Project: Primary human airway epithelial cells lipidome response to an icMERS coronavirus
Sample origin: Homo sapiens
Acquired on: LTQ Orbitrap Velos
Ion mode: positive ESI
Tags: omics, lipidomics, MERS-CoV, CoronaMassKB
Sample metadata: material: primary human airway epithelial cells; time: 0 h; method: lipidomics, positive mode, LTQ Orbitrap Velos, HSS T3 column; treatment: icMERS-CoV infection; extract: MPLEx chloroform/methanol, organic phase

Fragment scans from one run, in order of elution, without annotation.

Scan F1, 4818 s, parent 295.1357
LARGE:
238.200, 278.254
SMALL:
100.108, 109.132, 140.127, 141.171, 149.179, 154.197, 165.035, 178.207, 179.046, 182.165, 184.106, 193.147, 195.144, 196.141, 198.219, 203.257, 207.202, 217.234, 219.236, 221.164, 223.243, 235.220, 239.207, 251.146, 253.167, 267.123

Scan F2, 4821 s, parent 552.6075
LARGE:
296.350, 534.664, 535.631
SMALL:
313.190, 496.340

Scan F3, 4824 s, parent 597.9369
LARGE:
537.738, 579.447, 580.397, 581.522
SMALL:
155.135, 351.372, 355.247, 386.430, 427.220, 428.099, 433.297, 451.207, 465.426, 470.354, 471.426, 480.163, 481.303, 512.765, 513.393, 517.577, 521.690, 538.574, 539.397, 540.456, 548.527, 552.537, 554.406, 561.609

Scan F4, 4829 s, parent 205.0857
LARGE:
146.951, 149.054, 163.118, 164.030, 188.159
SMALL:
97.069, 103.986, 105.087, 121.133, 135.164, 143.132, 148.153, 165.081, 173.080, 175.178

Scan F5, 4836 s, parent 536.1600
LARGE:
149.045, 281.051, 299.061, 415.036, 417.856, 476.869
SMALL:
167.055, 221.084, 223.063, 225.043, 239.095, 302.908, 304.903, 320.919, 322.914, 341.017, 344.976, 358.843, 359.028, 392.849, 433.852, 434.859, 435.868, 451.862, 476.758, 494.768, 494.880, 503.107

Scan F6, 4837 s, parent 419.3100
LARGE:
149.023, 360.838
SMALL:
140.104, 167.034, 335.830, 353.837, 359.050, 359.828, 377.843, 378.847

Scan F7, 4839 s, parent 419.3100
LARGE:
127.095, 275.114, 293.147
SMALL:
85.079, 140.077, 148.955, 166.880, 259.221, 261.298, 263.237, 272.734, 274.007, 307.189, 313.179, 326.955, 334.029, 345.145, 359.143, 360.320, 361.041, 361.957, 363.022, 373.332, 377.070, 383.251, 401.251, 402.339, 411.067

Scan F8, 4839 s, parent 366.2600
LARGE:
106.889, 154.120, 258.023, 268.300, 280.922, 309.008, 348.218
SMALL:
97.102, 102.140, 102.887, 119.054, 133.168, 160.024, 164.907, 215.148, 232.016, 263.277, 280.907

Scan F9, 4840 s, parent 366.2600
LARGE:
306.147, 309.121, 348.281, 349.244
SMALL:
154.094, 207.168, 254.165, 261.032, 264.230, 265.202, 266.292, 273.294, 275.099, 281.025, 284.241, 300.260, 303.052, 304.156, 305.161, 307.052, 308.259, 310.280, 322.315, 323.196, 330.309, 331.239, 338.292, 350.363

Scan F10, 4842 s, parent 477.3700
LARGE:
417.030, 418.151, 419.177, 459.299, 460.303
SMALL:
122.986, 180.126, 185.136, 193.081, 233.132, 295.270, 307.097, 345.193, 359.127, 361.203, 373.204, 379.054, 387.108, 389.294, 392.171, 393.139, 395.191, 401.345, 403.271, 419.975, 435.303, 441.522, 442.428

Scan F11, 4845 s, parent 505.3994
LARGE:
487.417, 488.403
SMALL:
221.123, 253.102, 280.966, 283.080, 309.251, 331.921, 336.076, 351.261, 355.064, 363.320, 403.455, 407.440, 408.414, 417.201, 420.109, 420.988, 445.253, 446.348, 447.237, 448.317, 449.303, 463.036, 469.339, 475.779, 489.291, 497.051

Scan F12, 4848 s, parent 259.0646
LARGE:
162.212, 185.212, 199.198, 202.252, 229.255, 241.180
SMALL:
98.111, 113.092, 146.018, 152.129, 157.168, 159.118, 163.141, 171.169, 175.015, 198.227, 200.063, 201.167, 211.238, 214.261, 216.248, 217.153, 223.089, 227.164, 230.278, 231.270, 242.202, 256.281

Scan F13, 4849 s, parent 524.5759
LARGE:
506.670, 507.534
SMALL:
268.259, 439.399, 440.201, 464.224, 465.192, 466.237, 467.195, 508.191, 516.133

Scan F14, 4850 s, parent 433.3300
LARGE:
98.984
SMALL:
120.119, 137.974, 149.023, 154.120, 186.229, 208.953, 210.949, 238.999, 257.837, 292.267, 307.261, 315.007, 392.848, 408.769

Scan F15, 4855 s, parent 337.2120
LARGE:
277.266, 319.253
SMALL:
122.972, 137.160, 139.142, 151.137, 155.076, 165.194, 179.070, 191.085, 211.226, 223.195, 235.247, 238.260, 239.167, 241.003, 245.218, 253.029, 263.211, 265.206, 279.159, 280.329, 281.284, 293.227, 295.123, 301.164, 309.205, 320.249

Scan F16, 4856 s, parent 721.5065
LARGE:
184.072, 580.614, 595.443, 596.482, 636.286, 637.166, 661.427, 662.556, 663.423, 679.558, 686.728, 703.342, 704.397, 705.518
SMALL:
227.162, 397.329, 499.236, 505.369, 537.586, 561.464, 576.543, 631.588, 647.572, 664.085, 678.571, 683.530, 685.697, 689.696

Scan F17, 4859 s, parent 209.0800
LARGE:
149.051, 167.042, 191.085
SMALL:
125.069, 135.004, 138.128, 150.073, 151.114, 152.192, 165.194, 181.215, 189.950, 192.156

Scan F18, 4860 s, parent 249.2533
LARGE:
118.122, 132.138
SMALL:
192.138, 232.169

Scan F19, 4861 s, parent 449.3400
LARGE:
95.086, 106.886, 114.955, 138.001, 149.023, 150.027, 425.774

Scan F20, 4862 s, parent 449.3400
LARGE:
290.257, 291.155, 364.162, 389.243, 391.284, 431.429, 432.204
SMALL:
85.121, 141.179, 142.159, 263.271, 289.184, 295.341, 308.222, 309.258, 310.333, 337.052, 340.849, 343.309, 388.267, 390.159, 392.322, 393.220, 407.157, 408.143, 421.370, 433.120, 440.801

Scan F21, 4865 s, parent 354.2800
LARGE:
103.045, 118.067, 175.055, 337.227
SMALL:
118.896, 294.127, 296.325, 312.242, 318.169, 336.356

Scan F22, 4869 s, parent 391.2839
LARGE:
113.101, 149.009, 279.141
SMALL:
71.071, 167.009, 261.026, 278.010, 279.973, 331.220, 332.695, 350.105, 373.274

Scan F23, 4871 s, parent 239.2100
LARGE:
182.188, 196.134, 221.199, 222.228
SMALL:
124.115, 125.133, 126.146, 133.134, 138.174, 139.128, 140.166, 141.116, 142.139, 154.202, 156.173, 164.163, 166.189, 167.135, 167.866, 179.097, 180.154, 181.228, 183.094, 195.083, 197.075

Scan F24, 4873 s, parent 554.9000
LARGE:
537.792
SMALL:
271.003, 297.359, 313.231, 353.370, 367.108, 373.196, 385.255, 399.368, 425.221, 427.405, 469.429, 470.352, 471.196, 493.664, 494.602, 495.498, 496.397, 497.314, 498.406, 509.338, 510.673, 511.403, 512.382, 536.608, 538.496, 539.369, 545.781

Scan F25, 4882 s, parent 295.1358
LARGE:
196.214, 238.255, 277.253, 278.270
SMALL:
125.151, 138.161, 140.180, 149.177, 179.081, 180.102, 195.219, 207.143, 208.102, 209.182, 218.173, 221.253, 233.192, 235.131, 236.101, 237.192, 247.163, 251.242, 252.253, 253.164, 259.252, 261.321, 267.336, 278.932

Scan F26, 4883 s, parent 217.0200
LARGE:
157.089, 175.993
SMALL:
111.064, 113.146, 115.075, 129.160, 130.126, 135.105, 155.109, 156.056, 158.100, 159.059, 161.194, 173.184, 175.150, 185.239, 194.027, 197.080, 199.029, 200.072

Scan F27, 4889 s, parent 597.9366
LARGE:
538.105, 556.453, 579.454, 580.598, 581.560
SMALL:
255.224, 349.062, 413.301, 479.853, 482.250, 510.401, 512.617, 513.326, 519.070, 525.175, 526.550, 535.563, 537.340, 538.971, 539.590, 540.452, 541.292, 552.535, 553.990, 554.639, 562.527, 570.594, 589.398

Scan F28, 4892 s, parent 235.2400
LARGE:
118.126
SMALL:
132.083, 136.136, 138.109, 153.077, 175.082, 178.127, 192.197, 193.040, 207.185, 217.150, 218.145

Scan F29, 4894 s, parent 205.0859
LARGE:
148.989, 163.102, 164.006, 187.160
SMALL:
95.064, 100.110, 104.111, 105.123, 109.087, 121.113, 137.006, 145.147, 146.151, 146.967, 148.092, 150.153, 157.046, 162.020, 169.167, 171.058, 177.129, 187.990

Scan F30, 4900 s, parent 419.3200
LARGE:
149.023, 360.838
SMALL:
140.104, 263.898, 335.831, 353.839, 359.043, 359.829, 377.843, 378.848

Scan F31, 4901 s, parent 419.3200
LARGE:
127.053, 275.071, 293.155
SMALL:
71.054, 149.054, 166.957, 195.174, 269.957, 289.186, 297.270, 299.287, 334.086, 334.924, 343.346, 345.281, 351.107, 359.132, 360.243, 361.064, 361.940, 363.209, 375.202, 377.156, 378.165, 385.292, 391.354, 401.247, 402.204

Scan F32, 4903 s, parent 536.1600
LARGE:
149.045, 281.051, 299.061, 415.036, 417.857, 476.870
SMALL:
167.055, 221.084, 223.063, 225.043, 239.095, 297.083, 302.908, 304.904, 320.919, 322.914, 341.017, 344.976, 358.843, 359.028, 392.850, 433.851, 434.860, 451.863, 476.759, 494.770, 494.881, 503.107

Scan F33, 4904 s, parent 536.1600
LARGE:
503.150, 519.144
SMALL:
281.059, 281.811, 297.120, 299.120, 415.165, 417.900, 476.014, 476.939, 478.069, 517.722, 520.140

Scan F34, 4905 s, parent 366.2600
LARGE:
306.052, 309.029, 348.331, 349.305
SMALL:
124.145, 132.127, 137.159, 154.173, 180.203, 193.193, 209.095, 263.200, 268.229, 281.119, 282.032, 284.821, 303.152, 304.181, 304.891, 307.194, 308.163, 320.274, 320.960, 323.122, 324.035, 331.194, 338.130, 356.921

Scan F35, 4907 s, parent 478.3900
LARGE:
322.914, 360.838, 419.852
SMALL:
167.993, 263.901, 281.911, 304.904, 320.919, 378.849, 394.845, 418.856, 436.857, 437.862, 478.385

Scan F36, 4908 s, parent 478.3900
LARGE:
418.997, 419.986, 460.330, 461.351
SMALL:
179.034, 239.021, 267.211, 350.365, 357.089, 359.993, 360.976, 371.281, 378.332, 381.091, 387.175, 392.988, 394.036, 396.040, 404.290, 406.403, 415.389, 416.715, 418.098, 421.084, 433.384, 436.795, 442.105, 462.361

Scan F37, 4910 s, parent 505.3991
LARGE:
417.207, 445.230, 446.045, 447.038, 487.457, 488.404, 496.985, 505.407
SMALL:
174.088, 237.297, 281.172, 283.192, 284.277, 386.214, 401.275, 415.918, 420.097, 420.958, 423.165, 431.242, 442.010, 448.368, 460.354, 463.155, 464.139, 469.205, 489.114, 496.165

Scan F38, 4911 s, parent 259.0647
LARGE:
162.140, 185.167, 199.125, 202.168, 217.244, 241.163
SMALL:
90.112, 104.043, 135.101, 156.082, 157.174, 159.119, 171.105, 177.072, 179.206, 198.096, 199.978, 200.849, 211.133, 213.172, 215.079, 216.152, 218.242, 223.168, 229.148, 231.156, 240.249, 242.113

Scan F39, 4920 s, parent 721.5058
LARGE:
595.414, 661.333, 662.062, 663.092, 703.508, 704.584, 705.590
SMALL:
184.148, 482.520, 483.314, 492.434, 527.527, 559.352, 574.667, 575.447, 580.652, 594.723, 596.285, 597.786, 598.845, 636.351, 637.184, 648.288, 677.146, 678.243, 685.260, 686.246, 691.660

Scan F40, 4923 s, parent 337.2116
LARGE:
277.272, 279.102, 319.290, 320.270
SMALL:
97.130, 151.188, 179.084, 181.137, 195.073, 197.184, 237.244, 238.291, 239.133, 240.131, 249.183, 252.139, 259.213, 278.295, 280.159, 286.150, 294.196, 295.264, 296.050, 301.287, 302.234, 305.270, 309.136, 322.001

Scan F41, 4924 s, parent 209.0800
LARGE:
149.043, 167.065, 191.042
SMALL:
103.125, 109.018, 110.077, 137.019, 139.171, 152.111, 163.084, 165.203, 166.137, 167.998, 174.162, 181.135, 182.168, 192.185, 192.967

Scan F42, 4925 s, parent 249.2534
LARGE:
118.123, 132.138
SMALL:
192.138, 232.170

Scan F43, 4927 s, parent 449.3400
LARGE:
389.271, 431.301, 432.284
SMALL:
141.086, 142.153, 289.239, 290.303, 291.216, 305.350, 309.277, 331.099, 333.153, 343.151, 351.810, 364.058, 365.124, 367.346, 375.307, 390.089, 391.191, 403.407, 405.149, 407.347, 413.374, 422.198, 433.196, 440.160, 440.890

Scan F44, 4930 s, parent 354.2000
LARGE:
103.075, 118.115, 175.094, 337.261
SMALL:
175.863, 294.275, 335.176

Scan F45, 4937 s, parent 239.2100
LARGE:
182.157, 196.113, 221.217, 222.215
SMALL:
124.108, 125.077, 138.139, 139.105, 140.113, 141.082, 164.165, 166.152, 167.209, 179.100, 180.133, 181.188, 182.879, 195.123, 197.049, 197.854, 203.164

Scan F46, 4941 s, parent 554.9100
LARGE:
537.779
SMALL:
267.033, 297.369, 301.312, 307.202, 313.277, 314.234, 315.212, 327.222, 352.269, 383.255, 418.270, 461.345, 467.383, 469.379, 470.358, 494.696, 495.476, 496.822, 497.459, 509.437, 510.600, 511.458, 512.366, 519.397, 536.505, 538.610, 546.285

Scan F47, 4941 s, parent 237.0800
LARGE:
116.968, 195.036
SMALL:
134.978, 152.989, 237.083

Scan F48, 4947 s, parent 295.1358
LARGE:
196.219, 238.227, 277.197, 278.262
SMALL:
100.075, 127.153, 133.107, 140.101, 154.127, 166.154, 179.127, 180.210, 181.177, 185.147, 195.163, 197.248, 207.177, 209.220, 210.081, 211.187, 221.245, 235.293, 235.996, 237.101, 252.288, 253.232, 273.880, 279.286

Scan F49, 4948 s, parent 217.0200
LARGE:
157.092, 157.984, 175.988, 199.131
SMALL:
73.068, 98.100, 111.112, 113.129, 115.124, 121.162, 125.080, 140.130, 141.184, 143.078, 146.905, 156.181, 159.035, 160.107, 161.035, 173.187, 174.203, 175.077, 185.169, 189.065, 194.093, 200.060, 201.178

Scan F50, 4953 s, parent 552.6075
LARGE:
296.342, 534.697, 535.663
SMALL:
297.336, 313.177, 492.443, 496.385

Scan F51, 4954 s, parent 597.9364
LARGE:
513.384, 537.745, 539.317, 540.362, 579.500, 580.730, 581.420
SMALL:
255.189, 305.361, 341.356, 349.346, 371.098, 372.286, 394.440, 419.427, 471.442, 487.376, 493.253, 503.126, 511.432, 512.783, 529.352, 538.594, 544.462, 554.474, 561.672, 562.455, 578.729
